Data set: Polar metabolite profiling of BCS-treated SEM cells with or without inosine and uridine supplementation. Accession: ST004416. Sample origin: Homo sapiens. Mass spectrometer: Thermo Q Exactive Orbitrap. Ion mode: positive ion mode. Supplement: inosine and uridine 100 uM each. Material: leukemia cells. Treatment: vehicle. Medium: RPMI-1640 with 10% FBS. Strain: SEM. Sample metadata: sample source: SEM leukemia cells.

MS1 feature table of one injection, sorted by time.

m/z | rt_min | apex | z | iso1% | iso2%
261.121 | 0.41 | 6.8e4 | - | - | -
343.153 | 0.41 | 5.1e4 | - | - | -
114.055 | 0.41 | 4.6e4 | - | - | -
269.114 | 0.43 | 8.1e4 | - | - | -
395.995 | 0.43 | 6.9e4 | - | - | -
272.185 | 0.43 | 6.7e4 | - | - | -
155.045 | 0.43 | 6.6e4 | - | - | -
249.185 | 0.43 | 4.9e4 | - | - | -
275.277 | 0.45 | 1.2e5 | - | - | -
367.132 | 0.45 | 6.4e4 | - | - | -
576.535 | 0.45 | 4.9e4 | - | - | -
125.096 | 0.45 | 4.5e4 | - | - | -
648.506 | 0.45 | 4.5e4 | - | - | -
85.076 | 0.47 | 2.3e5 | - | - | -
330.336 | 0.47 | 1.9e5 | - | - | -
273.253 | 0.47 | 6.3e4 | - | - | -
188.176 | 0.47 | 5.0e4 | - | - | -
246.242 | 0.49 | 2.9e5 | 1 | 17 | -
144.927 | 0.49 | 6.2e4 | - | - | -
151.148 | 0.49 | 4.2e4 | - | - | -
218.211 | 0.51 | 2.3e5 | - | - | -
370.279 | 0.51 | 5.6e4 | - | - | -
227.175 | 0.51 | 5.4e4 | - | - | -
240.143 | 0.51 | 5.2e4 | - | - | -
358.367 | 0.53 | 4.4e5 | - | - | -
577.413 | 0.53 | 6.9e4 | - | - | -
167.034 | 0.53 | 4.8e4 | - | - | -
449.337 | 0.53 | 4.3e4 | - | - | -
173.137 | 0.55 | 6.8e4 | - | - | -
686.437 | 0.55 | 5.4e4 | - | - | -
123.117 | 0.55 | 4.7e4 | - | - | -
89.060 | 0.55 | 4.7e4 | - | - | -
343.187 | 0.55 | 4.3e4 | - | - | -
386.326 | 0.57 | 4.3e4 | - | - | -
550.510 | 0.59 | 8.2e4 | - | - | -
161.863 | 0.59 | 3.4e4 | - | - | -
647.502 | 0.61 | 1.1e5 | - | - | -
72.162 | 0.61 | 8.1e4 | - | - | -
619.441 | 0.61 | 7.9e4 | - | - | -
115.075 | 0.61 | 6.5e4 | - | - | -
